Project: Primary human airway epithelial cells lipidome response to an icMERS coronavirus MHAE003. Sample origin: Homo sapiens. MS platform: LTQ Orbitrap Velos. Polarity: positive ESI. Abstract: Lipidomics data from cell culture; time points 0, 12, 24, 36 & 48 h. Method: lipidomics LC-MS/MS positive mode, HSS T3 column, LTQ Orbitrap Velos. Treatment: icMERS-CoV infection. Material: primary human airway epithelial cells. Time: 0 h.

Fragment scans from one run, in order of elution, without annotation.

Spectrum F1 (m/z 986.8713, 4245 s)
619.735 107
631.934 82
660.978 71
665.786 77
686.841 68
687.876 169
705.444 61
713.953 80
715.896 87
721.780 60
776.829 87
814.044 128
854.165 71
856.319 101
885.530 84
904.853 83
911.150 60
912.277 69
913.380 76
923.812 161
925.999 148
927.153 211
929.224 131
931.070 69
940.309 98
941.471 93
950.421 117
951.341 89
952.081 149
955.007 85
957.674 85
958.323 60
968.325 508
969.407 999
970.314 581
978.658 60

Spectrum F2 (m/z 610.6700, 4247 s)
297.737 86
352.712 94
353.698 126
592.073 999
593.059 62

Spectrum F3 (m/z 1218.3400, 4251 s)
296.331 14
297.333 12
352.392 17
353.395 13
591.661 16
608.669 495
609.673 999
610.676 475

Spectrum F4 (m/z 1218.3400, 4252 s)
608.954 505
609.925 999
610.879 468
611.621 27

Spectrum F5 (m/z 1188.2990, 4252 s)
296.330 43
352.394 28
353.397 16
563.635 15
580.638 947
581.642 914
590.663 17
591.665 18
608.669 928
609.673 999
1162.361 12

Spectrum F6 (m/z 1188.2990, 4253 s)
562.937 10
563.874 16
580.874 933
581.833 846
582.688 27
608.893 939
609.889 999
610.785 21

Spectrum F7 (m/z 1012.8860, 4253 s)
235.285 99
244.062 68
516.682 59
602.797 81
643.834 66
657.763 74
664.854 59
686.997 59
715.883 103
731.050 124
774.210 65
815.017 90
829.406 114
853.525 60
881.038 131
883.220 171
892.784 114
903.089 63
919.161 58
937.373 137
941.277 201
942.415 110
949.086 133
952.230 83
953.250 161
956.964 98
965.208 88
968.970 73
971.687 83
977.205 114
978.217 107
982.986 58
994.367 136
995.328 999
996.226 220
997.801 153

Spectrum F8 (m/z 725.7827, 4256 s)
118.123 83
201.127 26
202.131 13
296.331 116
300.326 14
352.393 106
356.389 12
590.659 78
594.656 16
608.669 999

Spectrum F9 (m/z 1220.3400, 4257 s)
297.333 20
352.395 12
353.399 19
592.667 17
593.675 13
608.671 145
609.673 688
610.676 999
611.680 666
612.683 162

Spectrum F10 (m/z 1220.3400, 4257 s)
593.011 12
608.914 166
609.902 614
610.894 999
611.856 665
612.852 170

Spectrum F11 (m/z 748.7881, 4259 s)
95.085 138
97.101 145
109.101 222
121.100 156
123.116 227
147.140 110
184.073 999
185.075 146
304.929 90
314.667 110
346.074 104
538.498 126
674.754 359
677.217 119
698.349 96

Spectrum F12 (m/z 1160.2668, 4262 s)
296.331 275
300.326 31
324.361 13
352.393 97
534.598 54
552.607 969
580.639 59
590.661 52
608.669 999

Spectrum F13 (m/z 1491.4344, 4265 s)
306.274 318
578.078 696
580.821 762
650.189 472
714.053 949
716.207 382
750.061 640
761.951 409
781.007 624
786.210 571
787.979 485
844.810 332
883.131 367
888.058 332
890.656 424
904.084 425
907.055 622
932.199 375
1013.121 310
1152.520 518
1209.296 317
1224.239 439
1234.259 365
1236.489 609
1288.684 671
1336.509 347
1411.713 692
1418.201 956
1430.745 644
1432.245 619
1433.920 442
1441.505 616
1459.672 342
1460.578 622
1473.853 513
1484.212 999

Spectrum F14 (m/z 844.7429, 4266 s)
106.906 23
109.101 22
111.116 17
140.143 42
156.888 17
184.073 999
185.076 84
273.790 20
312.364 18
475.188 16
556.474 18
608.670 111
826.856 53
844.749 92

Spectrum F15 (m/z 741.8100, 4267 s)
103.882 16
125.131 18
125.911 15
132.138 161
133.141 59
226.789 13
241.918 14
305.328 15
313.101 13
409.796 14
512.120 15
581.283 16
608.665 42
609.673 344
610.677 999

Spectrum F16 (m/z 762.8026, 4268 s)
184.142 154
185.057 39
283.297 56
311.385 31
325.376 56
339.806 33
367.434 43
422.752 29
437.686 39
451.729 43
465.704 22
479.716 20
493.688 26
505.653 22
507.075 42
508.735 23
535.881 27
577.745 167
605.818 21
622.100 24
631.128 23
631.964 37
633.026 28
650.000 26
661.206 26
674.748 23
675.951 23
703.109 47
704.824 33
709.965 24
726.850 39
728.094 499
743.521 32
744.202 62
745.101 512
746.004 999

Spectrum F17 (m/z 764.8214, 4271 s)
330.375 15
464.785 16
465.690 15
495.673 22
496.575 29
507.703 65
508.740 68
509.779 22
535.685 68
536.706 181
537.652 16
549.465 15
563.818 20
564.895 48
579.904 23
607.952 18
608.849 112
642.030 22
662.296 16
685.936 26
688.871 37
690.001 58
702.041 21
704.881 34
705.743 15
706.923 18
708.873 14
712.085 129
721.856 14
729.045 36
729.988 546
735.326 14
746.032 35
747.048 366
748.007 999
748.835 19

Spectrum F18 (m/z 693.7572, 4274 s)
155.181 17
167.214 29
254.051 17
294.682 14
328.680 12
338.342 15
339.375 16
342.340 13
356.657 125
380.400 11
425.515 12
437.181 18
483.905 13
521.586 15
523.652 18
567.679 12
576.851 15
578.654 17
590.763 20
599.522 16
604.502 14
605.541 12
606.955 18
608.942 182
616.977 12
619.830 16
633.776 40
636.279 13
637.823 22
647.016 56
649.379 12
659.052 34
663.706 14
675.223 170
676.026 330
676.902 999

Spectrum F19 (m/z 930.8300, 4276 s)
291.294 22
341.374 32
576.656 26
577.748 37
578.739 39
579.826 33
597.765 46
602.751 35
603.805 93
604.738 238
605.719 461
606.710 518
607.757 238
623.724 55
625.712 431
627.753 77
628.775 99
629.722 270
630.758 309
631.724 151
632.797 49
633.839 35
647.742 51
649.685 627
651.748 95
656.821 35
657.899 41
658.786 33
659.806 35
675.694 65
677.834 32
895.260 52
896.078 95
912.124 38
913.102 541
914.068 999

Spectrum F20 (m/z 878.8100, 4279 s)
550.786 24
551.741 19
553.672 14
554.658 14
575.801 14
576.787 12
577.742 305
578.731 999
579.711 971
580.671 20
581.733 13
603.774 100
604.756 400
605.746 468
606.668 25
607.717 18
608.790 12
633.868 15
646.928 16
692.979 11
823.038 22
844.141 19
861.937 424

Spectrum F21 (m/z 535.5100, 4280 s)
237.428 552
281.413 755
282.580 719
289.536 429
296.523 417
307.420 430
517.677 999

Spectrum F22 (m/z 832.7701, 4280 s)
90.025 82
109.082 85
113.924 81
184.073 999
221.783 106
239.235 336
259.038 81
267.268 858
295.299 234
323.330 273
393.379 95
394.980 89
444.752 101
617.398 84
668.971 100
679.046 96
693.985 102
813.792 93

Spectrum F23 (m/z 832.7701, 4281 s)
184.163 66
295.332 80
355.211 253
419.340 43
494.673 49
510.782 54
522.785 46
533.870 76
535.689 115
538.914 63
548.917 98
549.770 70
559.840 91
561.762 323
567.009 206
574.003 48
574.768 163
575.808 269
576.786 158
587.856 73
589.804 69
594.862 77
603.693 53
604.732 65
647.850 119
709.075 46
769.869 49
773.119 77
775.035 56
797.065 65
798.028 52
800.121 96
801.247 123
814.375 115
815.127 999
816.132 891

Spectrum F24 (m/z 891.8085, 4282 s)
535.795 252
553.732 432
564.715 93
565.682 107
566.783 97
571.767 144
575.837 153
576.804 105
577.799 449
578.734 204
579.696 279
580.809 166
589.742 136
590.704 335
591.697 455
592.753 398
593.826 269
594.797 178
599.829 88
603.741 233
604.728 251
605.713 291
606.814 216
609.780 101
616.826 66
617.768 246
618.802 284
619.874 127
620.844 181
631.876 86
855.733 75
856.926 116
859.945 66
873.156 129
874.281 522
875.166 999

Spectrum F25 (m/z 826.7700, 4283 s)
523.672 35
524.681 89
525.670 76
551.731 251
552.718 938
553.695 999
554.613 20
579.671 15
580.704 65
581.741 102

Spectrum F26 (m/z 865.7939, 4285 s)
509.587 150
525.718 100
527.642 64
543.612 76
549.885 106
550.952 160
551.718 261
553.905 208
555.691 108
561.695 116
565.597 483
566.646 285
567.524 64
568.659 111
571.834 78
577.780 330
578.679 121
579.739 142
580.800 77
590.823 64
591.786 77
592.727 344
593.695 190
594.770 94
599.807 96
605.830 98
608.959 120
609.844 175
650.878 60
735.095 219
807.935 69
829.884 79
831.059 71
847.057 89
848.154 999
849.060 240

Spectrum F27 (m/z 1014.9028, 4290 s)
440.534 122
476.744 92
480.262 66
519.475 113
573.818 261
575.939 253
577.790 69
590.001 96
603.637 79
607.713 80
617.037 109
649.758 81
705.717 98
786.248 101
866.229 72
879.573 120
893.405 68
894.200 125
903.891 155
937.307 78
940.240 103
945.260 144
947.466 82
951.427 143
952.401 252
953.144 143
958.825 233
962.126 178
969.326 105
970.326 189
971.936 93
979.194 237
982.720 104
996.150 291
997.327 999
998.458 628

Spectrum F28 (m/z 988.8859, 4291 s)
469.669 93
489.177 135
565.678 77
603.823 270
604.884 233
605.827 120
606.816 77
608.964 83
646.872 77
670.042 88
688.643 102
703.547 71
704.974 123
705.905 319
706.859 113
715.752 73
716.977 95
723.528 74
735.798 123
794.877 83
798.906 92
843.162 109
875.809 81
878.251 81
889.564 194
917.958 156
923.831 84
926.249 75
928.214 83
929.357 127
936.553 83
940.516 96
954.204 218
970.174 460
971.220 999
972.156 376

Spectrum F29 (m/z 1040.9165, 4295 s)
363.003 96
579.975 56
630.886 70
674.044 63
685.072 56
691.026 76
698.916 64
729.035 78
768.552 59
789.384 60
795.081 73
813.275 72
883.058 69
889.294 83
912.453 133
913.068 66
924.178 103
941.567 62
952.343 74
963.557 75
980.333 64
981.250 214
984.068 90
986.139 59
997.362 89
999.725 104
1004.465 60
1005.415 54
1007.331 63
1009.170 78
1012.559 111
1022.461 537
1023.481 999
1024.489 78
1032.305 64
1033.315 188

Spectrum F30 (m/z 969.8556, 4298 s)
608.045 22
618.899 24
622.841 22
629.848 19
630.785 56
631.895 48
642.326 18
643.008 46
643.830 50
644.768 18
645.795 25
649.839 37
650.850 52
653.927 19
656.787 22
667.607 36
668.912 91
670.937 22
672.958 30
686.791 51
700.813 24
829.978 23
869.276 18
909.492 23
910.272 36
911.609 17
912.872 29
923.244 20
925.255 21
929.267 30
933.333 46
934.231 115
935.214 54
951.204 218
952.227 999
953.124 336

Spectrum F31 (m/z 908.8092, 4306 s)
573.732 74
574.762 30
597.746 49
599.757 246
600.740 109
601.757 117
602.813 58
603.819 47
604.797 28
623.777 537
624.784 248
625.775 999
626.778 325
627.802 313
628.783 115
629.859 34
651.790 492
652.786 228
653.803 72
654.832 52
891.190 50
892.084 59

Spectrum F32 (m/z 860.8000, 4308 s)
90.099 57
99.991 61
112.127 70
127.002 54
184.073 999
185.076 84
228.807 70
285.943 65
330.050 55
389.125 66
560.065 58
646.855 83
765.690 63
813.653 62
842.919 118

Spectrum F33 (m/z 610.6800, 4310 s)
591.954 999
592.959 109

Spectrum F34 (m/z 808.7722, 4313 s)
184.194 20
507.816 20
510.860 24
511.612 28
520.906 26
535.866 89
549.516 22
554.525 27
563.758 60
603.081 20
605.823 23
616.961 26
623.680 37
625.710 52
651.167 21
654.981 24
667.200 18
667.833 20
678.796 23
680.803 32
686.842 27
707.054 34
721.016 23
723.225 21
737.809 36
748.608 107
749.750 137
750.911 24
753.917 20
760.163 31
764.102 62
772.488 23
773.101 57
774.216 146
791.016 999
792.100 75

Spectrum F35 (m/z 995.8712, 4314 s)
239.254 36
408.929 41
413.470 57
451.686 40
577.860 39
601.886 41
603.781 34
604.777 35
605.949 34
622.638 46
627.839 37
649.920 40
668.125 35
682.869 41
693.896 52
694.969 102
812.622 45
835.503 45
840.040 73
872.379 40
884.377 36
894.220 50
922.155 61
924.227 39
936.257 225
938.213 107
939.333 40
950.393 69
955.103 43
958.199 37
960.448 197
961.168 56
964.250 140
977.492 199
978.312 999
979.290 396

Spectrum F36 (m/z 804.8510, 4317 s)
97.938 14
121.932 16
124.999 46
134.031 16
184.073 999
185.078 22
202.235 17
238.903 17
510.034 19
522.541 18
578.621 21
648.909 18
698.546 17
786.834 39

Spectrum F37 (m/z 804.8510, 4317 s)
184.121 220
297.306 32
311.285 33
423.937 30
438.772 44
451.674 29
466.669 36
505.796 62
520.736 53
536.837 37
550.764 46
563.761 52
564.716 35
591.621 37
607.788 34
610.978 30
619.745 117
630.803 29
663.809 104
674.868 27
680.955 27
691.998 29
745.066 106
746.765 94
749.061 42
752.239 31
760.924 36
764.023 66
769.003 36
770.097 512
773.123 52
774.101 40
775.251 44
776.125 33
786.963 999
788.076 655

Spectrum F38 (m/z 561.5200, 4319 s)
121.135 165
125.127 50
135.115 320
141.055 59
163.203 167
177.191 228
219.254 237
247.313 102
265.316 54
290.296 76
365.682 48
379.687 53
433.841 49
473.654 49
502.571 45
503.539 163
505.817 75
525.588 77
542.895 81
543.811 999
544.812 193
552.591 54

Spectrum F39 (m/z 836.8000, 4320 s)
94.883 50
95.925 44
140.880 43
179.011 57
184.073 999
191.918 48
259.091 60
261.856 56
291.888 51
300.308 56
310.890 59
343.792 72
377.226 56
583.692 53
625.390 51

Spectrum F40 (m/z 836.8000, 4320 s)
184.204 107
535.698 468
536.823 408
537.753 752
550.777 104
551.802 180
562.963 70
563.804 762
564.940 217
565.811 201
577.845 157
583.987 156
591.837 74
597.782 141
650.335 76
656.477 98
677.595 100
712.121 108
713.146 71
737.909 107
751.205 84
767.006 92
774.590 76
776.827 235
777.900 296
778.990 140
780.799 142
786.267 88
794.033 90
800.868 84
802.222 115
809.134 151
818.192 346
819.170 975
820.091 999
828.925 92
